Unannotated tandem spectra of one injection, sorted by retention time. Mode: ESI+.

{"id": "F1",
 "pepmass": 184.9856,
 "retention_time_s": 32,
 "x": [114.9565,116.9730,117.9802,118.9414,118.9661,125.9638,132.9662,143.9719,144.0253,153.9584,155.9755,156.9755,157.9747,158.9738,159.9688,161.9675,163.0019,169.9565,172.9881,173.9563,173.9850,175.9849,176.9876,177.9810,178.9882,179.0445,179.9902,180.0986,181.9834,182.9614,184.9852],
 "height": [69,97,83,65,67,183,122,76,58,67,289,79,268,58,82,72,69,58,209,65,111,1000,85,656,295,58,100,94,126,57,76]}

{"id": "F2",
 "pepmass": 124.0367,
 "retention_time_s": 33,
 "x": [87.0034,95.0590,105.0678,107.0369,107.0622,124.0352],
 "height": [1000,216,412,471,549,863]}

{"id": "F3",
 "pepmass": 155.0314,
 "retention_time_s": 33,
 "x": [108.0441,113.9557,125.0944,126.0532,130.9644,132.9584,140.0293,142.9517,147.0697],
 "height": [842,439,421,386,333,1000,211,421,702]}

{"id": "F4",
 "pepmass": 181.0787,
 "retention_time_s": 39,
 "x": [83.0837,98.9719,113.0342,113.9630,116.0006,121.0994,124.0396,138.0649,139.9234,141.9624,159.9660,169.0480,181.0762],
 "height": [95,92,88,53,80,92,61,176,57,160,99,107,1000]}

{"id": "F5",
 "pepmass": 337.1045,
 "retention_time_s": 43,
 "x": [94.0301,97.9932,133.0187,184.1005,209.0783,237.1224,238.0359,267.0714,288.0058,295.0832,300.9194,316.1207,317.9462,321.2373,335.1429,335.1706,337.1077],
 "height": [82,74,100,67,104,97,97,67,48,123,63,82,78,89,74,71,1000]}

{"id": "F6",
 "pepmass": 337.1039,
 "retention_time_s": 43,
 "x": [100.0773,134.0102,137.0941,139.0055,149.0617,198.0060,217.0425,229.0908,238.0940,254.9942,279.1647,279.2198,286.1554,292.1827,321.1035,321.1943,335.1104,335.2445,337.1045],
 "height": [53,60,60,49,65,49,67,37,42,30,58,53,49,46,51,51,102,39,1000]}

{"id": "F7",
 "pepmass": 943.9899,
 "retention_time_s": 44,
 "x": [125.0966,285.9652,315.9229,336.1347,388.9049,392.8600,410.4959,467.9359,533.1163,550.8676,556.1328,583.9464,627.0186,668.0123,677.9834,679.5396,721.4029,750.8298,811.7891,818.5674,838.9152,842.0121,878.9072,890.9435,924.8091,943.9979],
 "height": [103,109,81,56,53,40,97,53,50,44,75,62,87,50,78,84,93,34,50,65,47,56,50,50,44,1000]}

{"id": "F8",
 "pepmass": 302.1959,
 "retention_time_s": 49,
 "x": [84.0757,84.9605,89.0555,102.0941,110.9768,123.1162,134.0901,160.0954,165.0122,165.0704,181.0273,184.1731,219.0235,220.0228,233.0340,238.8766,243.1200,255.1602,256.0779,258.9819,277.9778,280.0706,282.9966,286.0937,295.1067,298.0051,300.1252,302.1983],
 "height": [30,44,65,217,47,231,58,35,79,42,37,58,37,44,44,58,58,40,37,44,82,42,42,56,37,49,51,1000]}

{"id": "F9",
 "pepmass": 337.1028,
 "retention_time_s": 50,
 "x": [149.1084,153.0531,187.0863,188.0622,207.0466,212.9416,214.0174,230.9173,243.0128,251.0752,259.0632,274.1254,278.0393,291.1227,293.1771,296.9445,301.2852,302.1511,307.1145,319.0283,330.1081,331.2210,335.1179],
 "height": [765,353,853,824,471,912,735,559,647,765,735,500,883,706,676,941,706,941,412,1000,883,471,529]}

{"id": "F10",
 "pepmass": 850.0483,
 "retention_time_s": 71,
 "x": [127.0853,166.0275,185.9283,209.9467,212.9104,215.9730,219.1019,228.9098,232.9040,234.9561,235.0024,237.9723,243.9429,245.9439,246.9268,263.9237,266.9286,278.9984,287.9843,317.9309,359.9572,431.9331,451.9503,583.9707,604.8445,621.8836,655.9839,663.8650,675.4519,693.9550,695.9708,748.6750,761.0437,808.0020,808.9858,809.9910],
 "height": [46,51,61,44,114,73,63,146,63,49,66,58,44,95,170,54,54,68,63,54,78,46,49,100,63,49,97,54,51,46,51,68,54,1000,238,49]}

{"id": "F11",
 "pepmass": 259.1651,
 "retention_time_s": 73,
 "x": [91.0504,98.0689,99.0431,116.0551,122.0775,138.0950,152.0250,154.1091,175.0661,176.0213,186.0878,186.1131,193.0426,213.0200,218.0295,219.1067,225.2215,236.0947,237.0255,241.1663,242.1445,259.1646],
 "height": [48,72,78,57,75,138,42,189,60,75,48,171,78,75,33,36,90,60,66,78,72,1000]}

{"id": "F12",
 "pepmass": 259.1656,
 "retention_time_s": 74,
 "x": [83.0855,98.9760,104.0529,104.0738,122.0597,122.0781,123.0829,126.0941,135.1151,138.0851,154.1125,155.1180,165.1080,172.0983,173.0921,176.9936,186.1085,212.1345,215.0143,215.0973,216.0011,222.0940,235.0832,241.1404,242.1414,256.1470,257.2656,259.1653],
 "height": [43,45,37,58,68,93,56,66,50,52,50,56,56,141,58,43,254,56,29,33,50,64,43,56,43,37,52,1000]}

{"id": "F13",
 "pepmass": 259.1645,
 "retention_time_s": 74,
 "x": [122.0832,124.1343,138.0794,139.1228,147.0818,160.9889,165.0925,166.0142,186.1209,192.1450,197.1420,214.0565,215.1343,221.0427,224.1322,229.1483,241.1562,242.1338,244.1428,257.2254,257.2603,259.1638],
 "height": [99,32,44,42,42,46,32,34,131,48,34,48,46,69,61,32,65,61,40,83,77,1000]}

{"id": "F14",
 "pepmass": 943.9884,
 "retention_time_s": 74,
 "x": [302.0641,451.3027,475.0433,478.9563,531.2627,597.8890,611.7588,640.7950,645.7513,696.7277,737.9227,738.8177,746.5801,794.6594,799.9824,838.8160,943.9967],
 "height": [112,56,60,60,101,63,82,119,63,75,75,48,93,52,45,52,1000]}

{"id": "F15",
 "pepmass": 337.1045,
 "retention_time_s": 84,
 "x": [80.9494,184.0291,184.9776,204.0245,205.1021,216.0681,216.9692,236.9301,278.0989,285.1436,296.9348,304.0773,311.0814,313.2035,319.3051,335.1749,335.2193,337.1065],
 "height": [25,45,46,31,21,27,42,24,29,36,35,28,20,22,36,60,32,1000]}

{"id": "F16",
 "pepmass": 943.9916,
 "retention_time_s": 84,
 "x": [181.1555,224.9129,405.6627,449.0374,501.9009,517.7497,536.0191,545.9236,556.0817,624.9613,657.9684,766.7506,791.4804,879.8163,940.9869,942.1971,943.9975],
 "height": [75,62,48,45,51,79,58,89,51,65,48,130,62,48,144,48,1000]}

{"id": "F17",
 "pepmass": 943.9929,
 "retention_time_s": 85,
 "x": [183.9550,259.9777,263.1256,298.9975,312.9521,315.8824,332.1125,369.0181,437.4808,466.9238,497.9355,526.9053,531.4586,638.8768,653.7029,664.8543,689.3856,702.2766,781.6974,838.7358,870.0468,903.9710,923.8718,927.7332,940.9873,943.9989],
 "height": [65,111,88,42,91,62,59,72,65,69,42,52,82,36,95,78,82,52,46,36,59,52,49,49,52,1000]}

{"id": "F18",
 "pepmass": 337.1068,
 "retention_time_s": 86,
 "x": [124.9895,243.0637,244.1089,277.0591,279.1432,297.2122,310.8994,317.1014,337.1029],
 "height": [84,68,63,50,31,73,42,47,1000]}

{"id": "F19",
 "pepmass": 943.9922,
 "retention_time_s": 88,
 "x": [141.0278,154.9295,414.9543,429.1288,507.5606,526.8715,565.0111,631.7501,657.9617,692.8300,728.0406,877.9433,940.9567,943.9928],
 "height": [119,54,58,127,131,42,88,69,46,42,50,58,108,1000]}

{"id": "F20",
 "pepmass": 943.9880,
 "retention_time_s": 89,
 "x": [160.9926,183.0596,186.9361,285.0901,303.8956,328.0227,361.9128,426.8702,440.6682,458.7551,539.9805,547.0398,626.9419,651.9581,660.9225,665.6996,670.7756,696.9907,723.3591,734.1392,739.2463,761.6700,773.6627,816.2852,851.3665,939.4557,940.9756,943.9908],
 "height": [69,72,103,66,62,119,38,56,116,66,50,72,62,72,47,56,50,38,112,78,59,34,59,78,47,56,38,1000]}

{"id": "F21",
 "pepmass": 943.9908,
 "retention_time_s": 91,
 "x": [181.0580,230.0378,247.9373,272.0847,299.9191,416.9713,460.0648,476.0516,503.9029,513.1819,556.0577,558.9483,634.0759,693.9302,728.8248,741.7070,778.8158,902.9148,941.5212,943.9890],
 "height": [71,52,71,79,86,86,52,52,60,52,64,60,71,56,56,64,64,52,161,1000]}

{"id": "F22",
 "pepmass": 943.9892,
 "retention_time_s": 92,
 "x": [319.0324,388.9449,402.4588,410.8942,454.1129,464.7941,533.7564,551.0317,555.5841,566.9384,666.6526,674.6859,705.6574,719.9031,725.0034,730.6425,773.7779,789.0182,810.0661,858.6107,858.9043,943.9955],
 "height": [91,116,121,101,111,136,111,56,66,81,91,131,101,66,61,76,101,76,56,91,71,1000]}

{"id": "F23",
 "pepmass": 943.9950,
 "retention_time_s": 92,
 "x": [203.0064,212.9147,226.1285,265.9492,311.9420,346.7684,454.9391,461.1663,476.8954,565.9581,624.3116,654.1151,684.9017,689.8153,714.8427,725.6790,759.6990,804.4995,829.0295,836.9229,943.9908],
 "height": [96,228,118,136,70,48,88,70,114,110,53,140,61,96,66,96,79,57,75,88,1000]}

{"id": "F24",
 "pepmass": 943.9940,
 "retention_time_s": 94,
 "x": [232.8046,361.9831,452.1308,512.9903,531.3963,547.8062,594.6792,623.6469,626.8209,696.8805,717.0128,768.6497,801.3937,803.6598,813.5290,943.9925],
 "height": [53,77,73,117,85,61,121,81,61,105,53,61,73,81,61,1000]}

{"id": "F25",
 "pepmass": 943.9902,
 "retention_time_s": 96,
 "x": [130.8878,183.0193,203.0520,322.9930,410.9052,463.0408,467.8052,550.7496,555.9204,626.2922,629.8120,637.7825,640.7020,644.1438,756.7471,761.1180,773.9603,778.9904,862.5718,872.0360,895.9417,926.6562,933.1718,941.4819,941.6364,943.9936],
 "height": [68,103,93,77,51,64,51,48,55,71,42,42,35,55,35,64,61,77,100,42,45,35,39,125,42,1000]}

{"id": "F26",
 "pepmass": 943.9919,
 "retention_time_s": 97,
 "x": [246.9451,275.9097,288.9314,322.8550,392.8313,402.0381,414.8553,428.7984,433.9395,446.9727,462.9667,507.4856,516.8054,519.8896,543.9637,560.6619,565.9515,581.7089,582.7230,632.8611,659.3560,709.6960,746.8316,749.9346,762.0580,775.5830,778.7991,779.0483,835.1198,840.6564,857.0229,874.0189,941.0087,943.9925],
 "height": [59,46,51,51,73,76,42,29,39,37,29,61,68,51,44,51,29,39,42,32,68,54,56,59,49,51,54,61,34,46,46,56,42,1000]}

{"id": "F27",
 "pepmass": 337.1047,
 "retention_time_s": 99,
 "x": [127.0753,148.0728,177.0756,242.0664,249.1693,256.9889,306.9668,312.9807,324.2810,334.9545,337.1050],
 "height": [78,112,88,116,71,65,65,54,82,54,1000]}

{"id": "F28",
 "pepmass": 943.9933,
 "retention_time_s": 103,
 "x": [201.0151,214.9263,365.0072,383.0912,413.9277,444.1855,498.4819,500.0721,505.8068,534.3845,556.9293,563.9694,621.9109,629.9511,638.6714,648.8690,697.7430,732.9342,754.8287,759.0878,794.6144,799.3667,801.3062,803.6768,902.0068,931.5881,934.1322,941.0494,941.2209,943.9893],
 "height": [48,48,56,78,67,51,102,40,32,118,48,40,46,32,46,35,62,43,65,59,62,48,65,40,35,40,35,94,51,1000]}

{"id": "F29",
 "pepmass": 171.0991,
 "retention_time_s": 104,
 "x": [83.0807,111.0805,125.9908,131.9280,131.9509,142.0543,149.0690,150.0145,153.1273,171.0995],
 "height": [84,111,80,65,73,103,149,65,115,1000]}

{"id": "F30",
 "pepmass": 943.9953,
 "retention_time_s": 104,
 "x": [226.9272,292.9493,312.0618,343.9052,350.8007,398.8942,438.1093,451.4739,494.9039,536.8757,565.9723,626.9852,725.6910,769.7567,777.3785,807.5586,942.4951,943.9846],
 "height": [81,107,39,97,84,71,68,65,75,71,68,45,55,45,91,49,36,1000]}

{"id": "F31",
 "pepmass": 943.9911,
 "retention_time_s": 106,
 "x": [246.9192,278.9098,332.1147,381.1967,389.9299,427.1476,428.9274,543.7018,570.9412,607.1862,626.8651,639.7764,640.7690,690.7188,725.0505,732.9019,771.0046,787.3759,804.9954,902.0202,936.6064,943.9928],
 "height": [54,42,60,48,93,75,42,42,48,60,72,48,54,42,60,45,60,81,72,45,57,1000]}

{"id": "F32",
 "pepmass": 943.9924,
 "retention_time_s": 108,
 "x": [207.9078,262.1609,297.0368,335.2002,350.1788,549.7086,565.9506,585.8722,678.7327,698.3680,722.9160,738.5253,761.6599,762.9917,826.5203,863.6282,893.5001,943.9871],
 "height": [103,70,65,145,75,79,70,131,65,131,103,89,75,117,103,65,51,1000]}

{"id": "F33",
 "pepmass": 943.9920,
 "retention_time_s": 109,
 "x": [247.9314,272.7958,288.9193,412.7808,449.9984,480.6923,569.2021,615.9107,676.3763,709.6624,711.6304,751.8218,753.9087,801.8799,857.1973,941.0159],
 "height": [786,1000,750,928,643,857,928,536,500,643,857,679,643,429,928,607]}

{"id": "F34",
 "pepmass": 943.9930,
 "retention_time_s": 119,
 "x": [83.0258,174.9402,229.9742,335.0065,382.1591,388.9964,437.0389,477.8913,537.0814,551.7594,610.1649,674.9285,702.9344,777.7308,887.9010,932.8170,940.9966,943.9952],
 "height": [62,57,62,40,64,40,35,44,59,35,64,54,44,44,37,47,47,1000]}

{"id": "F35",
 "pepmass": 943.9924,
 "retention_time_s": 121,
 "x": [119.0500,259.9328,348.7617,484.8442,620.9308,672.9696,686.8173,744.6664,819.8893,921.9863,943.9863],
 "height": [115,65,77,108,50,62,54,73,50,104,1000]}

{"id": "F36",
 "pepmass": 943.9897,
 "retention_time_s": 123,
 "x": [245.8944,297.0369,328.9701,350.0481,368.0490,395.4878,414.9486,438.1636,469.4296,471.0276,482.9672,501.7367,507.4843,531.9634,545.9714,551.8183,590.8329,632.6783,651.9557,691.0161,694.8741,698.9952,704.9261,741.8972,808.0029,943.9913],
 "height": [63,45,50,37,39,63,50,43,39,63,24,45,48,56,45,41,35,52,48,52,69,39,26,39,39,1000]}

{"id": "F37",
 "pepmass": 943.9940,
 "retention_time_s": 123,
 "x": [158.9284,161.0285,167.0379,229.9650,319.9118,331.0371,392.9566,416.7793,428.1349,435.8539,443.9544,482.8586,487.0548,490.4331,542.7067,565.9848,581.7833,594.1525,597.3059,643.6955,670.7933,692.7490,700.1735,722.7916,744.5851,747.2689,789.0048,838.8259,882.0023,901.9981,906.2958,922.0020,925.5886,940.9905,944.0067],
 "height": [69,99,92,122,92,95,65,61,115,103,69,46,69,107,65,80,50,141,88,42,69,61,80,130,65,50,84,46,46,92,53,126,61,61,1000]}

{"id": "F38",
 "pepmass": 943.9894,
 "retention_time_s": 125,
 "x": [164.9290,249.9436,305.0883,308.9351,355.1482,395.4850,419.8083,490.0923,525.0322,548.6811,571.9821,574.0240,705.6873,723.0148,753.7960,796.7579,807.8297,825.7678,831.4682,892.9045,907.2576,943.9891],
 "height": [110,140,92,79,123,132,92,105,79,83,61,88,48,118,105,145,75,57,96,75,61,1000]}

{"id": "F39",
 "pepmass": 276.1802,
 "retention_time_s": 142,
 "x": [84.0872,96.0811,104.0722,105.0754,117.9962,154.1174,185.1138,196.0973,215.0819,216.0594,258.1731],
 "height": [237,160,1000,141,77,295,160,109,128,135,263]}

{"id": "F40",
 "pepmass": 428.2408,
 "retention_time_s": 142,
 "x": [108.0464,122.0798,123.0770,145.0620,164.0721,165.0455,171.0684,182.0823,187.0403,193.0343,203.1035,205.1365,211.1456,224.1215,307.1666,309.0772,311.1437,325.0883,335.1277,340.0865,344.1053,346.0797,353.1496,359.2448,374.0965,408.2102,411.2181],
 "height": [119,1000,98,106,400,123,102,47,85,60,64,77,123,68,192,94,72,81,174,111,98,123,60,106,85,102,106]}
